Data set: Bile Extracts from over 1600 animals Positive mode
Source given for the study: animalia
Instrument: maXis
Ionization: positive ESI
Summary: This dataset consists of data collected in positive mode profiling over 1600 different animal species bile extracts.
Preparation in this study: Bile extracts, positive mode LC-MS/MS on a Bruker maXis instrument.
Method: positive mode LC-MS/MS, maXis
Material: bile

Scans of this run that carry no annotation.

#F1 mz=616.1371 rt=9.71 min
167.053	22
168.059	17
216.926	21
226.950	38
239.094	18
240.088	15
241.097	24
285.002	15
299.059	20
301.060	24
302.056	20
305.008	18
306.019	15
357.069	32
358.064	20
359.073	18
361.000	15
616.138	100

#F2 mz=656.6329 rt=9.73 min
158.964	11
162.047	3
200.948	5
216.929	3
226.954	13
232.907	4
317.165	4
322.998	3
382.997	3
384.013	3
585.440	3
656.629	100

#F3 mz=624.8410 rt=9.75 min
135.003	9
158.964	15
200.952	10
216.924	17
218.923	8
226.956	31
311.284	5
331.961	8
340.364	7
415.968	5
477.931	5
477.982	9
540.005	24
541.016	9
558.010	9
621.913	13
622.034	100
623.047	24

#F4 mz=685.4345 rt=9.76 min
226.947	1
685.435	100

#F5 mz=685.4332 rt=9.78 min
685.433	100

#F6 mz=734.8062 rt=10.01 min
134.999	6
150.932	5
158.923	5
158.963	25
176.956	6
216.917	7
218.921	5
226.951	100
227.943	14
256.907	6
258.998	5
270.983	18
284.883	5
294.933	6
296.995	6
362.901	6
392.884	8
393.003	6

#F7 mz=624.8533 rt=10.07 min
135.002	5
148.981	4
158.964	19
200.948	9
216.924	31
218.923	13
226.952	37
331.955	7
415.966	5
477.996	7
540.012	25
557.941	4
622.032	100
623.039	27
623.341	7

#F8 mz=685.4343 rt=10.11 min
158.955	6
175.958	3
206.889	4
216.926	8
226.954	8
300.985	4
301.207	6
319.222	25
320.211	6
683.392	4
683.455	4
685.427	100

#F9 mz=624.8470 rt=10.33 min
135.008	8
158.964	9
200.955	6
216.925	26
218.923	7
226.916	4
226.950	31
270.983	6
311.290	5
340.353	5
393.981	6
476.002	5
493.998	5
539.991	15
558.011	6
621.843	5
622.026	100
623.033	27

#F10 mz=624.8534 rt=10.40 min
158.967	18
200.958	9
216.921	24
218.926	7
226.955	30
247.918	4
324.918	5
331.958	5
340.354	4
457.987	5
475.977	5
477.991	5
539.960	4
540.010	25
558.003	5
622.027	100
622.956	5
623.025	17

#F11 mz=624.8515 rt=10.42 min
103.002	5
148.932	5
158.964	26
200.953	15
216.920	21
218.921	8
226.950	34
285.934	5
294.930	6
455.981	10
475.979	7
478.008	8
540.017	19
558.012	15
621.856	7
621.908	8
622.033	100
623.029	26

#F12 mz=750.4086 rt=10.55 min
135.001	19
158.959	8
216.924	17
226.945	22
227.949	5
270.933	6
270.977	16
271.979	7
272.950	5
653.305	7
685.535	5
693.302	5
693.362	7
709.384	100
710.382	49
711.383	67
712.362	16
748.689	6

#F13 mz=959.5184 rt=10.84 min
158.966	31
226.907	7
226.953	100
294.941	21

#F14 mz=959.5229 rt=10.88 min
158.964	25
226.952	100
294.943	14

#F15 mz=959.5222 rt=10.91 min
158.967	21
226.951	100
294.916	4
294.944	11

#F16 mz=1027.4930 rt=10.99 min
158.964	35
226.898	4
226.951	100
294.909	5
294.938	8
362.918	10
430.905	11

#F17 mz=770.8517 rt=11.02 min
158.963	12
226.950	100
294.940	4
362.920	13
430.906	5

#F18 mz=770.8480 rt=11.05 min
158.965	14
162.047	4
226.952	100
294.941	9
362.925	13
430.914	5

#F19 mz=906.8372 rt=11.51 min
137.014	4
226.952	100
292.957	4
294.940	7
362.929	38
363.919	4
430.915	29
498.897	10

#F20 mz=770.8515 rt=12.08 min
158.967	26
226.953	100
294.932	7
362.927	11
430.918	9

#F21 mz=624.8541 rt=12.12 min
156.986	5
158.963	13
200.955	14
216.924	21
218.927	5
226.950	23
247.928	5
393.974	6
415.969	7
475.997	6
477.996	7
539.931	5
540.013	15
541.007	4
557.979	5
558.026	9
622.025	100
623.030	15

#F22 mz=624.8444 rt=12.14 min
134.987	6
158.954	13
200.951	23
204.977	8
216.894	11
216.920	14
226.950	31
247.928	6
270.982	7
393.968	7
415.974	6
455.990	6
477.982	7
540.011	14
557.999	8
622.028	100
622.988	7
623.033	26

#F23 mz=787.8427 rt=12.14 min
107.965	5
158.966	29
184.073	4
216.924	6
218.909	4
226.899	4
226.950	100
227.924	5
243.945	23
244.978	6
294.927	12
310.938	4
312.038	5
362.931	5
379.919	7
380.919	7
430.934	6
447.910	6

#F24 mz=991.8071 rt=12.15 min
135.004	13
158.965	25
200.934	7
200.958	7
216.918	8
226.952	100
227.960	12
243.938	32
294.941	23
311.922	13
362.928	20
379.912	11
430.915	15
447.860	8
447.900	29
488.781	7
583.869	11
651.872	8

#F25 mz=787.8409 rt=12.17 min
158.967	14
184.071	5
216.903	5
226.953	100
243.942	25
294.939	6
310.931	5
362.925	5
379.900	7
447.900	9

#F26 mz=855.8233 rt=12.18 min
158.965	17
200.943	9
218.926	6
226.952	100
227.962	13
243.941	33
294.937	21
310.917	8
311.919	7
336.940	7
362.920	10
378.928	7
379.885	8
379.922	14
430.905	13
447.904	21
498.893	9
583.894	7

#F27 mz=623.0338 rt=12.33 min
287.948	10
289.943	7
331.940	9
351.960	9
373.958	10
393.963	25
413.970	20
415.967	16
455.979	17
457.975	12
475.986	24
477.989	42
478.962	7
495.999	9
540.005	100
541.013	12
558.018	34
623.031	87

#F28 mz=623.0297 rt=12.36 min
125.993	6
311.948	6
329.954	5
331.953	12
351.960	10
373.961	10
393.972	27
413.977	17
415.972	14
416.958	6
455.984	17
457.984	9
475.993	25
477.990	42
540.001	82
540.998	12
558.021	26
623.031	100

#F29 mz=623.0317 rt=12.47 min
287.947	5
289.944	9
290.930	6
291.940	6
331.953	10
351.965	11
393.970	22
395.963	8
413.973	13
415.975	19
455.988	28
457.985	6
475.994	22
477.987	40
540.009	93
541.018	13
558.017	33
623.034	100

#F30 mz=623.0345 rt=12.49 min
269.940	7
287.947	7
289.941	9
331.952	11
351.959	12
393.967	22
413.976	14
415.972	13
455.988	20
457.974	8
475.995	26
477.992	42
478.989	7
540.007	100
541.005	11
558.015	35
559.022	7
623.033	100

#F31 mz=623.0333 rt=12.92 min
289.942	9
329.957	5
331.952	13
351.962	11
353.959	5
373.966	6
393.973	27
413.979	17
415.972	17
455.988	24
457.982	6
475.995	26
477.989	43
478.990	5
540.008	100
541.006	14
558.021	30
623.032	99

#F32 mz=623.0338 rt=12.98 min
287.946	5
289.943	9
331.951	13
351.961	9
373.962	5
393.971	23
395.965	5
413.976	18
415.974	15
455.984	23
457.986	8
475.995	22
477.990	42
478.988	5
540.006	100
541.012	14
558.018	34
623.033	97

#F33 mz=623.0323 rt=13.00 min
289.944	6
311.951	5
331.953	11
351.960	7
353.956	6
393.973	21
413.973	15
415.972	13
455.985	20
457.982	6
475.994	18
477.989	37
478.987	5
540.007	100
541.001	11
558.017	32
559.019	5
623.034	96

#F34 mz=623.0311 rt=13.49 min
269.936	5
287.950	6
289.942	7
290.928	5
331.953	13
351.961	10
353.954	5
393.971	23
413.974	13
415.971	15
455.987	22
457.983	6
475.992	26
477.990	40
540.004	100
541.007	12
558.018	35
623.032	98

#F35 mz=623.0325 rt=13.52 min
287.948	7
289.944	9
291.939	6
331.954	13
333.949	6
351.956	9
393.970	26
413.978	15
415.974	14
455.987	21
457.985	7
475.994	26
477.990	41
478.989	6
540.006	100
541.007	15
558.017	38
623.031	98

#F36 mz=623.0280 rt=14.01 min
287.947	5
289.942	10
329.957	6
331.951	14
351.958	10
353.952	5
393.970	27
413.975	17
415.972	16
455.984	21
457.981	7
475.989	27
477.984	45
478.977	6
540.001	100
541.009	13
558.015	34
623.028	92
